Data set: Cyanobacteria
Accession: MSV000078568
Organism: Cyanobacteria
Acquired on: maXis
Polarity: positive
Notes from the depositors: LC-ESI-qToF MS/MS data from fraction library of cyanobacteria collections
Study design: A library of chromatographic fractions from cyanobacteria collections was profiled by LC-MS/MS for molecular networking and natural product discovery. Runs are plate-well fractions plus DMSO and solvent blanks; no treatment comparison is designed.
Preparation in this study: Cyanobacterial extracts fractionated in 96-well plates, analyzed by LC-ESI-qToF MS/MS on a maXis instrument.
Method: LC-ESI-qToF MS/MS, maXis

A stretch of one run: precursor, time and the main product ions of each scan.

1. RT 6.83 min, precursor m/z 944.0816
{"peaks": {"171.1133": 49,"226.9545": 100,"265.9630": 49,"293.8678": 43,"294.8784": 38,"299.1654": 37,"344.2201": 43,"346.0685": 44,"362.9164": 37,"384.8661": 49,"395.1941": 44,"453.1491": 42,"458.2169": 37,"534.8781": 38,"549.3010": 47,"561.2773": 39,"577.2585": 51,"618.4405": 42,"656.1132": 44,"672.8665": 37,"676.8884": 54,"696.8419": 37,"734.2982": 37,"737.9750": 44,"816.2578": 44,"818.1578": 43,"848.5399": 41,"867.7125": 39,"879.4346": 40,"888.8724": 40,"893.7738": 37,"896.4351": 37,"898.5455": 41}}

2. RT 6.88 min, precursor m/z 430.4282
{"peaks": {"127.0364": 41,"149.0213": 41,"149.0699": 41,"157.1008": 32,"212.0656": 41,"226.9515": 67,"269.1826": 33,"272.1586": 40,"285.2469": 41,"298.1167": 44,"311.2931": 100,"312.2968": 68,"312.3352": 35,"326.2268": 57,"326.2592": 33,"335.9706": 35,"383.9963": 38,"411.3623": 32,"412.3113": 32}}

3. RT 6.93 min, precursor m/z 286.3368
{"peaks": {"92.0560": 16,"101.0683": 16,"111.1131": 13,"144.1045": 13,"150.9711": 12,"155.1762": 13,"167.0638": 13,"186.1261": 12,"195.1875": 11,"207.0991": 14,"211.0959": 11,"222.2109": 15,"222.9115": 17,"226.1767": 10,"230.2139": 11,"244.1102": 11,"258.2539": 11,"268.2959": 16,"284.2928": 23,"284.3300": 100}}

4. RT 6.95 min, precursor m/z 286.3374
{"peaks": {"106.0846": 25,"112.1181": 21,"140.1004": 24,"141.9555": 23,"143.1078": 22,"160.0227": 20,"220.9306": 48,"227.1866": 29,"248.2411": 26,"254.1262": 27,"266.2556": 20,"271.1945": 24,"275.1841": 26,"284.1693": 26,"284.2946": 65,"284.3275": 100}}

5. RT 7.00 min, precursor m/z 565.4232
{"peaks": {"268.9969": 52,"276.1689": 53,"304.1811": 52,"306.1939": 92,"309.1854": 55,"318.1996": 63,"331.1736": 60,"357.2416": 56,"362.9345": 100,"365.3246": 74,"378.2256": 95,"397.9570": 63,"399.9563": 71,"401.0435": 56,"418.9083": 66,"419.2138": 67,"427.2048": 59,"430.0558": 53,"432.2763": 99,"433.2766": 66,"453.8111": 55,"487.3475": 60,"493.1945": 52,"493.2343": 55,"494.2336": 58,"496.4348": 53,"497.3930": 59,"499.9838": 67,"504.3003": 67,"505.3063": 52,"505.3600": 70,"522.2158": 62,"535.2712": 55,"536.8508": 52,"539.2279": 58,"562.3969": 97}}

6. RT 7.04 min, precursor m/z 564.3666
{"peaks": {"158.9621": 31,"174.0335": 26,"181.1509": 25,"188.1161": 31,"212.1295": 32,"226.9491": 27,"261.2206": 27,"278.2793": 27,"289.1930": 32,"300.1855": 27,"311.1900": 25,"318.2027": 50,"318.2327": 30,"319.2105": 27,"320.1775": 25,"320.2131": 27,"338.9392": 31,"341.2071": 30,"345.0555": 33,"378.2217": 38,"418.1915": 33,"423.2242": 26,"432.2669": 66,"434.2544": 31,"435.2129": 33,"436.9541": 27,"455.2066": 31,"485.2847": 26,"492.2878": 100,"498.4851": 28,"504.2924": 57,"505.3007": 28,"532.2450": 27,"535.2794": 28,"539.2723": 30,"562.4951": 32}}

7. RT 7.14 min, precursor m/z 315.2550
{"peaks": {"119.0861": 63,"120.0849": 51,"141.0915": 60,"146.9228": 57,"180.1000": 68,"189.0180": 78,"213.0814": 65,"229.0713": 53,"239.1059": 66,"239.1582": 62,"250.0978": 56,"259.1345": 59,"267.8949": 63,"270.9128": 47,"295.2619": 57,"313.2109": 100}}

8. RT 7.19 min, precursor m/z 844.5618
{"peaks": {"158.9598": 45,"209.1205": 41,"226.9507": 34,"255.9315": 33,"270.9720": 36,"275.0227": 33,"285.1736": 41,"293.1458": 37,"315.0038": 44,"321.1971": 39,"353.0754": 34,"354.8800": 40,"355.1162": 38,"370.2057": 35,"378.9561": 34,"379.9213": 34,"435.2716": 36,"439.1454": 34,"470.2403": 47,"473.8418": 34,"501.2932": 32,"515.1913": 40,"528.7302": 37,"552.2836": 59,"577.2840": 42,"583.2987": 41,"609.3110": 34,"609.4534": 33,"652.2620": 34,"660.3753": 100,"723.3997": 33,"745.4103": 41,"798.8033": 41,"807.9845": 43,"840.6134": 72,"842.3337": 33}}

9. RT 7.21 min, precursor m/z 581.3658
{"peaks": {"109.1025": 28,"123.1663": 26,"209.0746": 22,"227.9465": 24,"262.2563": 21,"284.2236": 31,"321.9110": 20,"323.2084": 25,"346.2549": 21,"379.0571": 22,"380.3872": 20,"382.7039": 33,"402.9633": 24,"407.2208": 25,"416.4200": 22,"421.2325": 51,"421.7036": 21,"422.2321": 40,"435.2553": 25,"438.2122": 22,"476.2607": 37,"480.2538": 27,"493.2520": 52,"494.2618": 44,"495.2746": 42,"496.2715": 25,"507.2707": 49,"508.2718": 52,"509.2872": 25,"519.7865": 22,"528.8267": 24,"553.2861": 100,"565.4073": 27,"578.3895": 24,"579.3865": 80,"579.7543": 22}}

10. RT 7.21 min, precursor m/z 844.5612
{"peaks": {"226.9531": 75,"243.0952": 96,"270.9755": 75,"281.0554": 79,"314.1499": 61,"317.0027": 96,"339.1854": 91,"417.2570": 86,"436.2149": 82,"446.1628": 77,"452.2115": 82,"453.2227": 89,"455.3162": 98,"495.8638": 61,"501.9354": 79,"518.2225": 84,"530.1638": 67,"543.1777": 68,"587.1374": 68,"608.2068": 70,"608.8253": 65,"644.4239": 65,"661.4172": 63,"691.4232": 65,"707.4484": 61,"708.8624": 63,"722.3680": 63,"728.3914": 100,"745.4122": 67,"755.0663": 61,"759.4418": 79,"787.1260": 63,"820.7298": 65,"823.5085": 63,"841.4971": 79,"842.5250": 70}}

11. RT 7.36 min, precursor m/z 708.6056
{"peaks": {"124.9996": 69,"190.0074": 59,"220.9291": 56,"223.0965": 63,"226.9563": 67,"253.2774": 55,"255.1176": 81,"255.2003": 56,"268.2539": 69,"319.2177": 75,"332.9367": 55,"361.2519": 55,"370.0609": 70,"387.2921": 55,"395.8488": 56,"404.9114": 73,"406.2620": 64,"548.2592": 61,"555.2493": 66,"634.2855": 55,"665.7956": 55,"666.7819": 58,"672.5391": 81,"683.9822": 58,"690.5330": 100,"691.4711": 47,"691.5380": 52,"703.4638": 59,"705.4022": 55,"706.4753": 47}}

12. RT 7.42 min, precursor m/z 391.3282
{"peaks": {"149.0219": 51,"165.1716": 37,"167.0258": 52,"189.1306": 37,"192.1365": 60,"209.9331": 42,"216.9247": 35,"262.1711": 35,"267.1534": 38,"267.3258": 36,"312.0200": 44,"313.1247": 44,"313.8540": 42,"322.1685": 61,"322.9655": 35,"324.1874": 52,"331.0767": 43,"343.2550": 39,"347.3336": 44,"372.3576": 38,"375.3048": 35,"382.7526": 47,"387.1512": 42,"389.0329": 40,"389.1075": 37,"389.2504": 100,"389.2960": 47,"389.6926": 57}}

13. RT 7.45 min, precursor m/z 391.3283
{"peaks": {"127.1289": 43,"132.1004": 42,"149.0183": 43,"149.1312": 42,"167.0284": 55,"195.0603": 57,"231.9783": 52,"262.1743": 47,"264.9623": 51,"267.2249": 48,"267.9671": 47,"269.2488": 51,"275.2179": 42,"311.2646": 50,"320.2176": 42,"322.0041": 47,"323.1951": 57,"357.2989": 79,"383.2610": 51,"389.2199": 45,"389.2455": 100}}

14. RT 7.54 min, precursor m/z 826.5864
{"peaks": {"149.1409": 36,"151.0719": 39,"174.0576": 36,"213.1573": 35,"259.9557": 49,"267.1631": 38,"273.1772": 62,"275.1156": 42,"315.2197": 41,"325.2115": 34,"348.1648": 41,"366.1817": 35,"389.1649": 34,"406.1816": 46,"409.1952": 35,"435.1311": 39,"436.1736": 44,"493.2993": 41,"495.3104": 35,"497.3078": 39,"515.2635": 84,"516.2688": 78,"595.3782": 39,"597.2393": 41,"597.4308": 46,"600.2974": 49,"603.2752": 37,"630.3270": 100,"642.3749": 42,"646.4517": 43,"670.3939": 37,"767.5306": 61,"780.6635": 46,"810.9993": 47,"822.5121": 37,"824.5157": 45}}

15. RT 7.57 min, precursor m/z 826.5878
{"peaks": {"135.0200": 24,"159.0806": 24,"166.0808": 28,"176.1221": 25,"213.1720": 34,"215.0355": 20,"226.9536": 24,"281.1300": 31,"284.0663": 23,"336.1581": 20,"357.9012": 20,"366.1801": 38,"367.1879": 26,"409.1753": 25,"438.9253": 22,"459.2396": 26,"467.3158": 26,"505.2317": 19,"515.2631": 64,"516.2794": 25,"517.2729": 22,"533.2721": 55,"554.3710": 23,"568.3314": 22,"584.8740": 25,"597.4343": 21,"630.3293": 100,"630.5552": 24,"631.3379": 42,"634.5464": 21,"661.4641": 21,"666.2735": 23,"695.9420": 21,"711.4609": 20,"775.9949": 21,"780.4471": 25}}

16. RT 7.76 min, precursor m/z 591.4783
{"peaks": {"121.0993": 8,"130.1625": 10,"157.0991": 10,"158.9642": 14,"178.1696": 6,"185.0913": 7,"186.0862": 6,"186.8934": 7,"201.1410": 7,"231.0732": 7,"252.2337": 9,"258.9399": 7,"275.2050": 7,"280.2159": 7,"293.2012": 7,"310.1986": 6,"312.2718": 7,"319.2252": 7,"321.1659": 7,"325.0649": 6,"369.3573": 7,"411.3602": 100,"412.3642": 37,"413.3715": 21,"413.9272": 6,"429.1788": 7,"429.3699": 19,"430.3743": 20,"462.0997": 7,"519.1662": 9,"529.9679": 7,"547.4401": 6,"564.2687": 6,"571.4149": 7,"589.3459": 7,"589.4092": 10}}

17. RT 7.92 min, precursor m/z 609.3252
{"peaks": {"134.0253": 28,"226.9530": 41,"251.1443": 26,"264.2309": 27,"289.1726": 25,"310.3105": 25,"320.1572": 31,"407.1852": 29,"422.2372": 39,"448.1978": 32,"462.1996": 38,"463.2373": 30,"464.2408": 30,"476.2175": 41,"477.2253": 49,"485.2384": 44,"486.1913": 65,"493.2180": 26,"503.2447": 32,"505.7999": 32,"507.2107": 26,"515.2410": 53,"521.2432": 36,"531.2409": 97,"541.2372": 27,"544.7797": 31,"548.2372": 37,"550.2490": 100,"551.2608": 35,"559.2243": 33,"564.2570": 36,"577.2426": 32,"587.1237": 27,"591.2593": 56,"604.2633": 30,"604.8602": 27}}

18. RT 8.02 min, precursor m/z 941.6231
{"peaks": {"136.0022": 40,"226.9437": 52,"255.0477": 54,"289.2581": 51,"301.2113": 59,"373.9452": 42,"402.1332": 43,"409.1389": 64,"430.9487": 66,"481.3881": 46,"528.8730": 46,"590.8519": 57,"607.5009": 42,"623.3622": 59,"631.3585": 43,"632.3301": 44,"651.8719": 42,"684.4768": 58,"703.3540": 71,"736.0822": 43,"745.8650": 84,"784.4993": 53,"802.7523": 43,"813.7902": 49,"816.3467": 47,"825.4979": 47,"829.4448": 62,"837.4389": 47,"847.4833": 40,"855.4531": 68,"862.2501": 40,"868.2499": 46,"895.2955": 42,"895.4894": 100,"895.5635": 46,"924.5219": 46}}

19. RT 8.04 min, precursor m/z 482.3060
{"peaks": {"173.0715": 85,"199.0268": 58,"247.1425": 61,"247.2113": 62,"250.9455": 56,"300.3036": 55,"331.2141": 59,"366.8179": 52,"369.1389": 63,"379.0031": 55,"386.3058": 56,"389.2134": 70,"396.8669": 55,"399.6787": 68,"411.2144": 61,"417.9648": 58,"420.1891": 62,"426.2296": 73,"426.7426": 72,"429.3679": 54,"441.3047": 100,"446.3733": 54,"450.2412": 61,"458.2401": 55,"466.8811": 73,"479.2553": 89,"479.3291": 52,"479.7543": 65,"480.2753": 52,"480.4061": 61,"480.4454": 66,"480.5544": 61}}

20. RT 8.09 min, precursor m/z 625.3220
{"peaks": {"224.0966": 35,"297.1500": 27,"311.3141": 35,"345.2491": 32,"418.2013": 34,"422.2398": 38,"443.9680": 30,"450.2882": 29,"451.2105": 85,"452.2083": 65,"460.2450": 30,"464.2710": 27,"465.2265": 45,"466.2316": 85,"475.2476": 40,"492.2145": 89,"493.2552": 78,"494.2617": 74,"499.7808": 30,"504.2385": 43,"521.2577": 97,"522.2509": 54,"523.2405": 43,"526.2498": 39,"534.2368": 28,"537.2506": 53,"538.2575": 100,"539.2615": 30,"548.2318": 36,"554.9900": 31,"565.2410": 54,"566.2528": 73,"567.2585": 52,"607.4545": 28,"610.4872": 35,"623.3799": 38}}

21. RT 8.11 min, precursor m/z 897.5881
{"peaks": {"124.9975": 88,"131.1110": 65,"162.0511": 60,"207.0600": 66,"209.1527": 63,"226.9545": 66,"265.2932": 65,"269.9517": 69,"270.9761": 72,"285.2351": 72,"288.9236": 80,"289.2653": 92,"291.2180": 63,"362.1682": 58,"363.9314": 69,"369.1267": 63,"378.9146": 74,"406.1462": 89,"447.8888": 65,"479.2647": 78,"514.2357": 58,"549.0803": 63,"606.8837": 60,"635.6102": 62,"636.0267": 69,"644.4051": 66,"646.2907": 75,"669.2361": 66,"680.4331": 66,"741.8876": 68,"785.4443": 63,"793.8809": 62,"813.4335": 63,"892.4706": 63,"895.5051": 65,"895.6599": 100}}

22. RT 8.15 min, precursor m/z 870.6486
{"peaks": {"124.9960": 50,"163.1117": 27,"169.0235": 30,"175.0701": 44,"177.1193": 25,"207.1487": 34,"226.9501": 30,"234.9431": 27,"247.2036": 31,"265.9613": 38,"291.2351": 27,"304.1127": 28,"345.1227": 26,"372.0354": 26,"437.1056": 26,"459.7029": 34,"512.1573": 36,"565.9338": 31,"576.2103": 28,"594.3063": 27,"602.8557": 29,"621.4009": 52,"632.4182": 29,"683.4335": 100,"684.4565": 38,"715.9172": 27,"743.4438": 27,"745.3979": 71,"763.3949": 61,"771.2906": 30,"798.7774": 27,"804.2535": 29,"853.5289": 81,"854.5667": 54,"867.6132": 29,"868.6114": 38}}

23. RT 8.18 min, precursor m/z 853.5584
{"peaks": {"98.9890": 45,"124.9996": 87,"149.0956": 41,"173.1297": 41,"222.1437": 49,"226.9472": 50,"247.2054": 46,"255.0830": 38,"273.1424": 37,"275.0995": 46,"288.9167": 38,"301.1081": 38,"331.0444": 43,"336.0598": 44,"339.2044": 56,"373.2455": 41,"379.9146": 53,"401.1486": 41,"409.1475": 37,"485.1158": 39,"522.8136": 44,"579.7938": 37,"640.4003": 37,"687.1301": 37,"712.5244": 39,"723.3001": 38,"741.4252": 100,"742.4189": 51,"755.9048": 38,"757.4102": 50,"796.4059": 48,"808.0123": 63,"849.4434": 50,"851.0894": 54,"851.5073": 41,"851.5903": 48}}

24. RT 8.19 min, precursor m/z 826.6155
{"peaks": {"98.9810": 23,"125.0019": 24,"131.0859": 20,"158.9603": 38,"169.0251": 19,"200.9520": 20,"226.9492": 22,"245.2226": 22,"291.2316": 27,"305.1721": 19,"310.9737": 22,"335.2650": 18,"345.1309": 18,"362.7327": 23,"365.8091": 21,"375.1895": 20,"388.9117": 19,"469.9224": 17,"551.6807": 22,"554.3574": 19,"556.7402": 20,"559.2880": 21,"577.3726": 44,"605.3062": 18,"633.1692": 18,"639.4057": 100,"659.1226": 17,"692.9168": 22,"697.3926": 19,"701.3612": 60,"719.3668": 47,"809.5124": 42,"810.5211": 50,"811.5241": 25,"823.5757": 22,"824.5880": 25}}

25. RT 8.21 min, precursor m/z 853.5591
{"peaks": {"128.9484": 44,"149.0998": 47,"161.1303": 38,"167.1006": 32,"203.0506": 37,"226.9520": 34,"243.2353": 36,"243.9398": 40,"247.2036": 95,"255.0734": 45,"257.0764": 36,"257.1274": 35,"329.9337": 50,"413.1541": 35,"477.3540": 33,"564.3489": 36,"573.3716": 35,"582.3600": 38,"611.4660": 36,"629.5071": 33,"639.4094": 100,"641.4026": 33,"675.9812": 41,"690.3417": 40,"741.3504": 53,"741.4422": 34,"742.3481": 33,"742.9175": 36,"767.1401": 33,"780.0251": 40,"803.7400": 44,"807.9825": 50,"809.0123": 32,"841.9086": 33,"849.4802": 46,"851.6212": 80}}

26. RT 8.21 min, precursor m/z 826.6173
{"peaks": {"125.0041": 34,"145.1030": 20,"160.9611": 21,"163.1066": 23,"169.0300": 24,"231.0581": 19,"265.9645": 20,"291.2402": 20,"307.0942": 21,"311.2649": 26,"319.1541": 21,"322.2509": 25,"329.0992": 20,"332.8463": 21,"338.0692": 24,"497.3104": 19,"500.2035": 23,"558.2906": 22,"577.3693": 63,"613.3226": 19,"621.3820": 29,"639.4017": 92,"640.3964": 64,"659.2961": 26,"693.9332": 32,"701.3529": 51,"719.3690": 100,"720.3831": 27,"722.2246": 21,"734.8253": 20,"809.5223": 59,"810.5255": 43,"823.4415": 28,"823.5768": 83,"824.4697": 27,"824.5742": 53}}

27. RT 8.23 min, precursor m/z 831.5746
{"peaks": {"142.0723": 6,"269.9483": 6,"270.9801": 6,"274.9805": 6,"292.2376": 6,"305.0921": 5,"398.8997": 5,"408.0934": 6,"409.2962": 5,"486.2339": 5,"489.3200": 7,"491.3462": 5,"577.3655": 13,"577.4193": 5,"609.2928": 6,"613.3136": 13,"614.3122": 5,"618.5823": 5,"629.3890": 5,"639.4075": 100,"640.4027": 33,"641.4094": 10,"673.6082": 6,"701.3622": 17,"702.3579": 13,"702.8945": 6,"719.3712": 31,"720.1983": 9,"720.3698": 16,"722.3368": 6,"764.6067": 6,"765.4468": 8,"785.8102": 6,"810.5306": 10,"811.5329": 6,"814.0746": 5}}

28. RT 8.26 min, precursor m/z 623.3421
{"peaks": {"234.1872": 17,"264.2666": 18,"289.2414": 25,"407.2190": 23,"459.2251": 19,"476.2201": 38,"477.2283": 20,"478.2440": 21,"485.2315": 61,"486.2331": 33,"487.2501": 19,"493.2343": 27,"494.2586": 24,"500.2090": 24,"503.2408": 23,"504.2469": 31,"505.2497": 26,"513.2341": 30,"514.2515": 18,"515.2433": 35,"516.2452": 40,"521.2493": 26,"531.2388": 93,"532.2419": 36,"533.2519": 34,"549.2456": 32,"550.2554": 61,"551.2621": 100,"552.2527": 24,"559.2359": 72,"560.2349": 36,"561.2416": 29,"569.7319": 19,"577.2429": 63,"605.2722": 85,"606.2728": 38}}

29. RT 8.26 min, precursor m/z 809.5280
{"peaks": {"124.9952": 54,"140.0679": 52,"163.1105": 67,"165.0924": 51,"169.0296": 86,"191.1118": 54,"213.0529": 56,"226.9467": 77,"229.1743": 56,"247.2041": 86,"291.2364": 56,"292.2307": 49,"301.0975": 51,"315.0081": 59,"326.9043": 51,"335.2457": 48,"349.1572": 59,"352.8220": 52,"369.2042": 49,"371.1606": 57,"430.9077": 49,"459.8564": 67,"469.2706": 49,"501.2855": 60,"511.3964": 78,"562.2377": 56,"632.4730": 56,"654.7868": 53,"686.7125": 64,"697.3221": 64,"697.3632": 48,"723.3426": 77,"749.1407": 51,"759.6952": 56,"807.4086": 100,"807.5386": 96}}

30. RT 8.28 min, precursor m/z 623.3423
{"peaks": {"459.2079": 18,"460.2224": 19,"461.2187": 15,"461.2700": 15,"475.2118": 21,"476.2173": 45,"476.2561": 24,"477.2257": 17,"478.2234": 19,"479.2607": 14,"485.2365": 43,"486.2120": 25,"487.2079": 17,"489.2927": 15,"500.2191": 27,"503.2400": 44,"513.2283": 17,"515.2427": 52,"516.2407": 20,"517.2159": 15,"521.2444": 26,"531.2369": 46,"532.2476": 22,"533.2545": 21,"534.2573": 17,"535.2450": 15,"541.2256": 25,"549.2484": 42,"550.2607": 36,"551.2613": 100,"552.2700": 28,"559.2352": 38,"560.2391": 20,"577.2454": 18,"605.2765": 44,"621.4088": 19}}

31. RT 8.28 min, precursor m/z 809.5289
{"peaks": {"107.0505": 57,"119.0495": 62,"121.0642": 48,"125.0009": 100,"135.0039": 53,"136.0487": 44,"165.0931": 51,"169.0255": 46,"196.0734": 55,"209.1094": 48,"225.0239": 45,"226.9625": 51,"247.1959": 44,"270.9738": 51,"282.0910": 53,"297.2803": 52,"298.0837": 57,"345.1344": 75,"368.8945": 58,"375.2163": 52,"408.8655": 60,"545.2444": 45,"554.2634": 48,"574.3535": 47,"577.3619": 74,"595.3781": 65,"596.3761": 72,"632.4530": 53,"658.3715": 45,"697.3254": 62,"720.0228": 46,"736.4498": 47,"766.0656": 47,"807.5142": 100,"807.6542": 59,"807.7730": 49}}

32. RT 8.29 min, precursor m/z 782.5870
{"peaks": {"98.9850": 17,"105.0687": 14,"124.9990": 14,"126.0073": 16,"150.0026": 12,"153.0892": 12,"169.0222": 24,"227.9559": 12,"247.2056": 31,"248.1637": 14,"259.1608": 12,"291.2468": 18,"301.1735": 12,"314.2633": 15,"315.1458": 15,"336.0888": 12,"363.1458": 13,"371.2834": 16,"469.2451": 13,"496.1172": 14,"521.3038": 12,"533.3356": 35,"577.3763": 15,"595.3799": 100,"657.3339": 15,"675.3436": 50,"676.3509": 15,"713.0021": 12,"747.4370": 15,"765.4885": 50,"766.4969": 23,"767.4998": 15,"779.4767": 12,"779.5540": 47,"780.4831": 15,"780.5413": 20}}

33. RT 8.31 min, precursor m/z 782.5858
{"peaks": {"124.9988": 21,"135.0015": 11,"135.0779": 13,"147.0873": 20,"158.9639": 14,"165.0924": 19,"169.0265": 15,"226.9474": 12,"247.2055": 15,"275.0960": 17,"296.2381": 11,"333.2274": 13,"362.9182": 15,"389.1469": 15,"411.3721": 14,"428.2391": 13,"469.2783": 12,"533.3384": 22,"571.3337": 15,"595.3754": 100,"595.4564": 15,"617.4394": 11,"631.0574": 11,"651.9433": 17,"657.3350": 32,"669.3128": 15,"675.3486": 83,"675.9085": 12,"676.3536": 13,"738.1788": 11,"765.4892": 48,"766.4940": 26,"767.4923": 13,"779.4839": 11,"779.5461": 18,"780.5459": 17}}

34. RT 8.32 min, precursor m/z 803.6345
{"peaks": {"116.0698": 68,"140.0679": 49,"142.9393": 55,"147.0777": 56,"155.0133": 56,"161.1353": 58,"215.1728": 50,"232.0360": 42,"239.2389": 53,"247.2053": 49,"252.0471": 42,"300.9904": 42,"301.1976": 47,"309.0289": 48,"313.0826": 47,"323.1230": 51,"337.1440": 74,"338.1495": 64,"362.3611": 51,"387.3575": 64,"425.2957": 49,"454.1559": 44,"491.2578": 42,"497.3075": 52,"521.2991": 48,"529.9172": 42,"547.3367": 63,"554.3571": 49,"587.8666": 45,"643.8541": 44,"664.1744": 42,"676.8038": 47,"716.4229": 49,"730.1932": 43,"755.4503": 63,"801.4689": 100}}

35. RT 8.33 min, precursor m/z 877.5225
{"peaks": {"158.9601": 10,"158.9952": 9,"226.9536": 7,"265.9578": 14,"269.9612": 11,"270.9767": 7,"286.9546": 8,"313.1951": 8,"330.9137": 9,"343.2366": 7,"367.1116": 7,"398.9193": 10,"413.0325": 8,"421.8389": 7,"462.2576": 7,"513.7118": 7,"538.9290": 7,"553.2554": 20,"604.8895": 7,"621.4211": 8,"670.3271": 9,"684.4527": 13,"712.6351": 12,"736.9463": 7,"763.3995": 8,"764.4412": 10,"808.5476": 8,"809.4545": 100,"809.6910": 9,"810.4544": 41,"811.4594": 24,"811.8102": 8,"812.0030": 8,"812.4905": 10,"874.5287": 7,"875.5219": 73}}

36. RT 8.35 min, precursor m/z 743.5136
{"peaks": {"110.0631": 8,"158.9578": 15,"211.0594": 9,"217.1068": 11,"243.9449": 10,"277.9719": 10,"283.2722": 9,"291.2350": 10,"312.7097": 8,"406.9447": 10,"422.8536": 8,"441.8909": 8,"443.6705": 10,"445.2888": 9,"455.1279": 11,"460.1512": 9,"461.3259": 10,"469.9311": 13,"479.3660": 8,"486.3088": 8,"489.3096": 22,"490.3251": 15,"533.3391": 16,"534.3506": 14,"551.3530": 100,"552.3580": 37,"553.3593": 8,"554.8309": 9,"572.0289": 9,"584.4464": 12,"631.3227": 57,"632.3226": 28,"655.3832": 12,"725.5016": 8,"730.5165": 8,"739.5017": 9}}

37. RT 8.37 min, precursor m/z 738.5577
{"peaks": {"137.0557": 17,"155.1076": 18,"169.0263": 21,"191.1119": 15,"193.1255": 17,"213.0560": 18,"226.9536": 30,"247.2045": 17,"251.0720": 16,"286.2643": 21,"287.1505": 16,"291.2317": 16,"313.1744": 16,"320.1255": 19,"339.1789": 15,"362.9413": 16,"380.0504": 15,"395.3269": 21,"402.2814": 16,"550.2468": 19,"551.3495": 73,"552.3538": 29,"558.4601": 16,"574.4615": 15,"574.5112": 15,"613.3093": 21,"631.3240": 100,"632.3395": 15,"633.3245": 16,"648.7974": 15,"721.0061": 18,"721.4636": 62,"722.4705": 35,"723.4783": 25,"726.3594": 15,"735.5222": 54}}

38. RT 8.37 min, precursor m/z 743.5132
{"peaks": {"123.0827": 4,"159.1135": 5,"163.1094": 5,"202.1302": 5,"217.1029": 5,"225.1066": 4,"226.9524": 4,"270.9763": 5,"272.1995": 5,"285.2429": 5,"303.2288": 4,"305.1133": 7,"323.0828": 7,"345.1533": 5,"373.2535": 5,"411.7119": 5,"461.2664": 4,"462.8320": 4,"489.3167": 22,"490.3149": 18,"491.3292": 5,"522.9005": 4,"525.3196": 5,"534.3468": 5,"551.3554": 100,"552.3571": 33,"553.3621": 13,"569.2721": 4,"586.1221": 5,"613.3095": 16,"614.3156": 13,"631.3215": 62,"632.3206": 39,"633.3320": 19,"688.0543": 4,"723.4670": 6}}

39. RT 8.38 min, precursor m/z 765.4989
{"peaks": {"98.9850": 32,"106.9477": 37,"124.9970": 100,"135.0763": 38,"158.9704": 41,"169.0285": 31,"213.0561": 37,"226.9482": 31,"231.0614": 35,"248.2033": 37,"255.0991": 46,"257.0735": 31,"258.0284": 33,"270.9730": 31,"273.1854": 31,"282.1749": 35,"300.2008": 38,"313.2802": 34,"325.1298": 33,"333.2425": 33,"347.2253": 40,"357.1530": 33,"367.2076": 31,"373.2535": 36,"380.2874": 32,"413.1587": 31,"534.3433": 34,"537.4158": 38,"640.3002": 35,"653.3201": 46,"653.3638": 67,"679.3077": 30,"680.3320": 32,"726.3224": 31,"762.5027": 33,"763.4988": 46}}

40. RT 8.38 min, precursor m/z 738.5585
{"peaks": {"107.9667": 17,"109.1008": 16,"133.0872": 22,"149.1340": 16,"158.9604": 17,"169.0240": 18,"169.0589": 16,"176.1092": 15,"226.9431": 28,"247.2005": 25,"262.9294": 15,"275.0891": 14,"285.2430": 19,"291.2357": 17,"313.1640": 16,"390.8570": 19,"395.1492": 17,"413.2194": 19,"445.2963": 16,"492.7064": 18,"525.2603": 15,"551.3547": 100,"559.4344": 19,"574.4612": 24,"611.3437": 16,"613.3137": 34,"624.4272": 22,"631.3184": 64,"632.3088": 19,"721.4664": 86,"721.6373": 16,"722.4606": 54,"723.4786": 25,"724.4716": 17,"735.5236": 22,"736.5396": 25}}
